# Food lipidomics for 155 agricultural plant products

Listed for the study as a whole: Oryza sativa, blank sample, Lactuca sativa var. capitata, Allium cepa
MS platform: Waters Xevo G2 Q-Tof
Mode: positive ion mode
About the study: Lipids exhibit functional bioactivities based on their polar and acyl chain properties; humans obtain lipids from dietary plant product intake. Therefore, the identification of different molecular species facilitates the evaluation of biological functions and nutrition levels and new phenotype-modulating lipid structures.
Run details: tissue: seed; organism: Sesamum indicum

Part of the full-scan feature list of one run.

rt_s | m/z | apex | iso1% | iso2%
753 | 183.102 | 3.8e2 | - | -
753 | 405.294 | 3.7e2 | - | -
754 | 418.238 | 6.2e2 | - | -
754 | 1020.991 | 4.5e2 | - | -
754 | 193.145 | 1.1e3 | - | -
754 | 421.329 | 7.3e2 | - | -
754 | 822.745 | 6.6e2 | - | -
754 | 199.174 | 5.0e2 | - | -
754 | 433.338 | 4.7e2 | - | -
754 | 371.315 | 1.2e3 | - | -
754 | 195.118 | 7.9e2 | - | -
754 | 450.342 | 5.6e2 | - | -
754 | 519.296 | 5.5e2 | - | -
754 | 141.129 | 5.0e2 | - | -
754 | 477.355 | 5.0e2 | - | -
754 | 433.299 | 5.0e2 | - | -
754 | 780.712 | 4.1e2 | - | -
754 | 810.750 | 4.1e2 | - | -
754 | 874.789 | 3.6e2 | - | -
754 | 820.728 | 3.8e2 | - | -
754 | 1020.969 | 3.8e2 | - | -
754 | 796.738 | 3.5e2 | - | -
755 | 794.714 | 6.8e2 | - | -
755 | 156.114 | 6.8e2 | - | -
755 | 207.162 | 7.8e2 | - | -
755 | 338.341 | 7.6e2 | - | -
755 | 400.351 | 5.5e2 | - | -
755 | 198.159 | 5.0e2 | - | -
755 | 824.777 | 4.4e2 | - | -
755 | 810.767 | 3.9e2 | - | -
755 | 166.962 | 3.6e2 | - | -
756 | 171.128 | 7.7e2 | - | -
756 | 517.295 | 7.5e2 | - | -
756 | 405.253 | 6.1e2 | - | -
756 | 900.803 | 6.3e2 | - | -
756 | 418.243 | 4.7e2 | - | -
756 | 157.102 | 4.2e2 | - | -
756 | 1044.980 | 1.2e3 | - | -
756 | 414.267 | 5.1e2 | - | -
756 | 275.171 | 4.7e2 | - | -
756 | 485.448 | 4.4e2 | - | -
756 | 226.189 | 3.9e2 | - | -
757 | 188.965 | 8.1e2 | - | -
757 | 478.384 | 6.0e2 | - | -
757 | 293.183 | 5.9e2 | - | -
757 | 796.714 | 4.7e2 | - | -
757 | 1045.967 | 7.5e2 | - | -
757 | 111.094 | 5.4e2 | - | -
757 | 164.957 | 4.0e2 | - | -
757 | 416.378 | 3.9e2 | - | -
757 | 237.174 | 7.3e2 | - | -
757 | 444.404 | 5.8e2 | - | -
757 | 103.117 | 5.6e2 | - | -
757 | 876.815 | 5.2e2 | - | -
757 | 187.127 | 3.7e2 | - | -
758 | 279.159 | 1.5e3 | - | -
758 | 114.091 | 6.9e2 | - | -
758 | 123.937 | 3.6e2 | - | -
758 | 309.233 | 5.4e2 | - | -
758 | 185.117 | 4.1e2 | - | -
758 | 157.129 | 4.1e2 | - | -
758 | 485.425 | 3.8e2 | - | -
758 | 117.091 | 3.7e2 | - | -
758 | 338.345 | 5.6e2 | - | -
758 | 1046.998 | 3.6e2 | - | -
758 | 119.095 | 5.4e2 | - | -
758 | 414.259 | 4.1e2 | - | -
758 | 433.331 | 4.1e2 | - | -
758 | 158.156 | 3.8e2 | - | -
758 | 144.984 | 3.6e2 | - | -
759 | 251.182 | 1.2e3 | - | -
759 | 822.754 | 4.2e2 | - | -
759 | 127.116 | 3.8e2 | - | -
759 | 190.962 | 1.6e3 | - | -
759 | 102.092 | 7.7e2 | - | -
759 | 237.169 | 6.8e2 | - | -
759 | 477.370 | 6.3e2 | - | -
759 | 171.150 | 1.6e3 | - | -
759 | 151.098 | 1.2e3 | - | -
759 | 156.141 | 3.7e2 | - | -
759 | 198.156 | 1.0e3 | - | -
759 | 199.173 | 5.9e2 | - | -
759 | 450.328 | 3.6e2 | - | -
760 | 207.158 | 5.9e2 | - | -
760 | 164.961 | 4.0e2 | - | -
760 | 416.371 | 6.8e2 | - | -
760 | 1046.011 | 3.6e2 | - | -
760 | 428.381 | 7.5e2 | - | -
760 | 226.181 | 4.2e2 | - | -
761 | 309.227 | 7.2e2 | - | -
761 | 200.166 | 5.1e2 | - | -
761 | 117.094 | 5.3e2 | - | -
761 | 199.168 | 3.5e2 | - | -
761 | 207.163 | 7.4e2 | - | -
761 | 328.264 | 3.9e2 | - | -
761 | 399.345 | 1.6e3 | - | -
761 | 139.045 | 6.8e2 | - | -
761 | 418.251 | 5.5e2 | - | -
761 | 517.288 | 4.4e2 | - | -
761 | 119.089 | 4.0e2 | - | -
762 | 123.934 | 4.2e2 | - | -
762 | 205.086 | 3.9e2 | - | -
762 | 190.954 | 1.0e3 | - | -
762 | 293.178 | 7.1e2 | - | -
762 | 164.961 | 5.4e2 | - | -
762 | 179.130 | 4.8e2 | - | -
762 | 127.112 | 6.1e2 | - | -
762 | 219.173 | 4.3e2 | - | -
762 | 399.337 | 9.7e2 | - | -
762 | 111.093 | 6.8e2 | - | -
763 | 149.025 | 1.1e3 | - | -
763 | 399.358 | 1.1e3 | - | -
763 | 478.344 | 4.2e2 | - | -
763 | 198.162 | 3.9e2 | - | -
763 | 171.148 | 1.4e3 | - | -
763 | 450.351 | 5.7e2 | - | -
764 | 167.036 | 5.2e2 | - | -
764 | 157.132 | 5.0e2 | - | -
764 | 144.981 | 4.8e2 | - | -
764 | 899.788 | 4.7e2 | - | -
764 | 151.105 | 4.0e2 | - | -
764 | 414.271 | 3.5e2 | - | -
764 | 477.363 | 1.0e3 | - | -
764 | 195.124 | 8.6e2 | - | -
764 | 309.224 | 8.8e2 | - | -
764 | 900.803 | 3.8e2 | - | -
765 | 142.940 | 5.2e2 | - | -
765 | 193.144 | 9.1e2 | - | -
765 | 413.265 | 8.5e2 | - | -
765 | 171.136 | 8.1e2 | - | -
765 | 371.316 | 6.8e2 | - | -
765 | 421.331 | 4.5e2 | - | -
765 | 273.205 | 3.9e2 | - | -
765 | 427.381 | 1.0e3 | - | -
765 | 444.409 | 4.5e2 | - | -
766 | 478.384 | 5.1e2 | - | -
766 | 900.782 | 4.5e2 | - | -
766 | 171.150 | 1.4e3 | - | -
766 | 122.123 | 5.7e2 | - | -
766 | 199.174 | 4.1e2 | - | -
767 | 244.194 | 4.5e2 | - | -
767 | 896.761 | 5.1e2 | - | -
767 | 449.345 | 5.1e2 | - | -
767 | 421.311 | 4.3e2 | - | -
767 | 433.327 | 4.3e2 | - | -
768 | 114.093 | 7.0e2 | - | -
768 | 441.300 | 5.1e2 | - | -
768 | 111.096 | 3.8e2 | - | -
768 | 327.013 | 3.6e2 | - | -
768 | 199.180 | 3.5e2 | - | -
768 | 151.096 | 1.0e3 | - | -
768 | 185.119 | 4.2e2 | - | -
769 | 309.230 | 5.9e2 | - | -
769 | 142.938 | 5.7e2 | - | -
769 | 405.266 | 5.4e2 | - | -
769 | 171.152 | 1.6e3 | 20 | -
769 | 163.134 | 3.9e2 | - | -
769 | 230.249 | 3.6e2 | - | -
769 | 371.311 | 9.4e2 | - | -
769 | 279.162 | 7.9e2 | - | -
769 | 151.101 | 6.6e2 | - | -
769 | 329.002 | 3.6e2 | - | -
770 | 418.244 | 6.6e2 | - | -
770 | 102.090 | 6.4e2 | - | -
770 | 156.114 | 1.0e3 | - | -
770 | 146.980 | 7.8e2 | - | -
770 | 318.136 | 4.2e2 | - | -
770 | 125.934 | 3.5e2 | - | -
771 | 159.035 | 4.6e2 | - | -
771 | 226.182 | 4.6e2 | - | -
771 | 279.158 | 5.1e2 | - | -
771 | 267.147 | 5.1e2 | - | -
772 | 171.156 | 1.0e3 | - | -
772 | 171.126 | 6.7e2 | - | -
772 | 149.027 | 8.4e2 | - | -
772 | 413.265 | 5.3e2 | - | -
772 | 114.094 | 5.8e2 | - | -
772 | 279.166 | 5.0e2 | - | -
772 | 187.131 | 4.7e2 | - | -
772 | 149.020 | 4.1e2 | - | -
773 | 114.090 | 6.7e2 | - | -
773 | 139.050 | 5.0e2 | - | -
773 | 103.959 | 4.8e2 | - | -
773 | 163.134 | 3.9e2 | - | -
773 | 119.091 | 4.4e2 | - | -
773 | 176.951 | 4.1e2 | - | -
774 | 195.131 | 4.7e2 | - | -
774 | 391.288 | 1.4e3 | - | -
774 | 123.934 | 6.7e2 | - | -
774 | 149.025 | 4.8e2 | - | -
774 | 167.018 | 4.2e2 | - | -
774 | 182.190 | 3.6e2 | - | -
774 | 171.153 | 1.5e3 | - | -
774 | 103.116 | 6.0e2 | - | -
774 | 103.956 | 4.5e2 | - | -
775 | 186.046 | 9.3e2 | - | -
776 | 156.115 | 4.8e2 | - | -
776 | 149.028 | 6.0e2 | - | -
777 | 151.096 | 5.7e2 | - | -
778 | 193.146 | 4.5e2 | - | -
778 | 100.076 | 7.1e2 | - | -
778 | 103.114 | 4.2e2 | - | -
778 | 145.020 | 3.8e2 | - | -
779 | 237.169 | 3.7e2 | - | -
779 | 149.022 | 5.0e2 | - | -
779 | 207.159 | 4.7e2 | - | -
779 | 258.117 | 4.0e2 | - | -
779 | 251.187 | 9.6e2 | - | -
779 | 200.060 | 5.9e2 | - | -
779 | 166.960 | 5.3e2 | - | -
779 | 186.053 | 4.4e2 | - | -
780 | 401.217 | 6.9e2 | - | -
780 | 121.123 | 5.8e2 | - | -
780 | 125.932 | 5.2e2 | - | -
780 | 114.092 | 5.6e2 | - | -
780 | 167.009 | 3.5e2 | - | -
780 | 117.090 | 4.4e2 | - | -
781 | 195.123 | 4.8e2 | - | -
781 | 279.179 | 3.9e2 | - | -
781 | 164.018 | 3.7e2 | - | -
782 | 200.063 | 6.5e2 | - | -
782 | 228.200 | 7.8e2 | - | -
783 | 145.991 | 6.7e2 | - | -
783 | 129.104 | 1.3e3 | - | -
783 | 140.003 | 4.6e2 | - | -
783 | 139.047 | 4.1e2 | - | -
784 | 198.163 | 4.3e2 | - | -
784 | 111.090 | 4.0e2 | - | -
784 | 164.964 | 6.4e2 | - | -
784 | 167.015 | 5.7e2 | - | -
785 | 151.099 | 5.5e2 | - | -
785 | 121.127 | 4.2e2 | - | -
786 | 200.068 | 8.3e2 | - | -
786 | 117.088 | 4.4e2 | - | -
786 | 114.090 | 8.7e2 | - | -
786 | 205.075 | 6.4e2 | - | -
788 | 251.189 | 7.5e2 | - | -
788 | 186.046 | 6.2e2 | - | -
788 | 125.988 | 4.8e2 | - | -
789 | 228.197 | 7.3e2 | - | -
789 | 139.044 | 8.6e2 | - | -
789 | 164.960 | 4.4e2 | - | -
791 | 391.291 | 5.9e2 | - | -
791 | 166.016 | 4.8e2 | - | -
791 | 200.063 | 4.4e2 | - | -
792 | 166.010 | 6.4e2 | - | -
792 | 195.124 | 4.1e2 | - | -
794 | 119.089 | 5.0e2 | - | -
794 | 139.048 | 4.5e2 | - | -
794 | 146.955 | 3.8e2 | - | -
794 | 147.985 | 1.5e3 | - | -
794 | 195.120 | 4.0e2 | - | -
795 | 164.014 | 1.4e3 | - | -
795 | 228.198 | 5.3e2 | - | -
795 | 151.096 | 5.0e2 | - | -
795 | 193.147 | 5.2e2 | - | -
796 | 149.937 | 1.3e3 | - | -
796 | 251.183 | 6.6e2 | - | -
797 | 166.010 | 4.1e2 | - | -
798 | 151.100 | 5.0e2 | - | -
799 | 200.062 | 3.7e2 | - | -
801 | 117.093 | 5.0e2 | - | -
802 | 166.021 | 4.9e2 | - | -
803 | 195.116 | 7.2e2 | - | -
804 | 391.286 | 7.7e2 | - | -
804 | 251.190 | 5.4e2 | - | -
804 | 114.096 | 5.2e2 | - | -
805 | 207.159 | 3.6e2 | - | -
805 | 228.195 | 1.1e3 | - | -
805 | 151.102 | 3.6e2 | - | -
808 | 420.323 | 5.6e2 | - | -
808 | 166.014 | 3.9e2 | - | -
808 | 163.134 | 3.5e2 | - | -
808 | 391.280 | 5.1e2 | - | -
809 | 258.117 | 4.9e2 | - | -
809 | 114.091 | 4.8e2 | - | -
809 | 193.148 | 4.8e2 | - | -
809 | 166.961 | 3.8e2 | - | -
809 | 139.048 | 3.7e2 | - | -
809 | 171.132 | 4.8e2 | - | -
811 | 119.090 | 4.8e2 | - | -
812 | 151.093 | 4.1e2 | - | -
812 | 251.186 | 8.6e2 | - | -
813 | 119.093 | 4.8e2 | - | -
813 | 186.044 | 3.8e2 | - | -
814 | 228.198 | 8.4e2 | - | -
815 | 147.982 | 6.8e2 | - | -
815 | 193.145 | 5.3e2 | - | -
815 | 139.046 | 4.5e2 | - | -
818 | 234.059 | 4.1e2 | - | -
820 | 147.979 | 4.1e2 | - | -
820 | 164.013 | 1.1e3 | - | -
821 | 190.955 | 1.4e3 | - | -
821 | 391.282 | 5.4e2 | - | -
821 | 139.049 | 4.5e2 | - | -
821 | 123.931 | 4.2e2 | - | -
821 | 119.090 | 3.8e2 | - | -
822 | 267.149 | 4.4e2 | - | -
824 | 147.989 | 9.8e2 | - | -
824 | 114.092 | 4.7e2 | - | -
824 | 217.107 | 3.7e2 | - | -
826 | 155.003 | 4.6e2 | - | -
826 | 166.015 | 5.9e2 | - | -
826 | 193.152 | 3.5e2 | - | -
827 | 228.192 | 8.0e2 | - | -
827 | 215.025 | 1.0e3 | - | -
828 | 188.956 | 1.1e3 | - | -
828 | 193.134 | 4.3e2 | - | -
828 | 418.242 | 4.0e2 | - | -
829 | 149.937 | 1.0e3 | - | -
829 | 391.277 | 5.3e2 | - | -
830 | 164.010 | 3.9e2 | - | -
831 | 164.015 | 5.7e2 | - | -
831 | 171.128 | 4.0e2 | - | -
833 | 251.184 | 9.6e2 | - | -
833 | 391.283 | 9.2e2 | - | -
833 | 147.982 | 5.1e2 | - | -
833 | 151.096 | 4.5e2 | - | -
833 | 193.146 | 6.0e2 | - | -
834 | 151.093 | 4.1e2 | - | -
835 | 139.051 | 4.9e2 | - | -
835 | 163.134 | 4.5e2 | - | -
838 | 251.187 | 7.0e2 | - | -
839 | 391.282 | 4.6e2 | - | -
839 | 119.091 | 4.0e2 | - | -
840 | 190.965 | 7.7e2 | - | -
840 | 215.024 | 3.7e2 | - | -
841 | 228.197 | 1.1e3 | - | -
841 | 139.043 | 3.7e2 | - | -
841 | 151.097 | 4.6e2 | - | -
843 | 129.106 | 5.9e2 | - | -
844 | 267.151 | 4.1e2 | - | -
846 | 139.038 | 7.4e2 | - | -
846 | 251.189 | 9.5e2 | - | -
847 | 156.115 | 4.4e2 | - | -
847 | 149.022 | 4.0e2 | - | -
847 | 151.102 | 3.7e2 | - | -
848 | 147.988 | 8.0e2 | - | -
849 | 163.134 | 3.7e2 | - | -
849 | 114.092 | 6.3e2 | - | -
850 | 147.984 | 8.5e2 | - | -
850 | 193.145 | 4.1e2 | - | -
851 | 139.037 | 3.6e2 | - | -
852 | 251.186 | 7.4e2 | - | -
852 | 139.047 | 3.9e2 | - | -
853 | 267.141 | 8.9e2 | - | -
853 | 215.027 | 6.9e2 | - | -
853 | 164.017 | 4.1e2 | - | -
855 | 171.153 | 1.5e3 | - | -
855 | 151.098 | 4.4e2 | - | -
856 | 114.092 | 3.9e2 | - | -
856 | 163.129 | 5.7e2 | - | -
857 | 234.057 | 4.6e2 | - | -
857 | 251.181 | 7.7e2 | - | -
858 | 226.183 | 4.2e2 | - | -
858 | 391.287 | 8.2e2 | - | -
859 | 164.010 | 6.0e2 | - | -
859 | 193.144 | 4.4e2 | - | -
860 | 151.106 | 3.7e2 | - | -
863 | 228.199 | 1.1e3 | - | -
863 | 129.101 | 5.1e2 | - | -
863 | 157.095 | 3.6e2 | - | -
864 | 171.140 | 7.1e2 | - | -
864 | 151.095 | 4.5e2 | - | -
865 | 188.960 | 1.2e3 | - | -
865 | 258.111 | 4.7e2 | - | -
865 | 147.986 | 3.7e2 | - | -
865 | 144.959 | 4.0e2 | - | -
866 | 193.141 | 6.5e2 | - | -
866 | 237.173 | 5.3e2 | - | -
867 | 187.123 | 4.6e2 | - | -
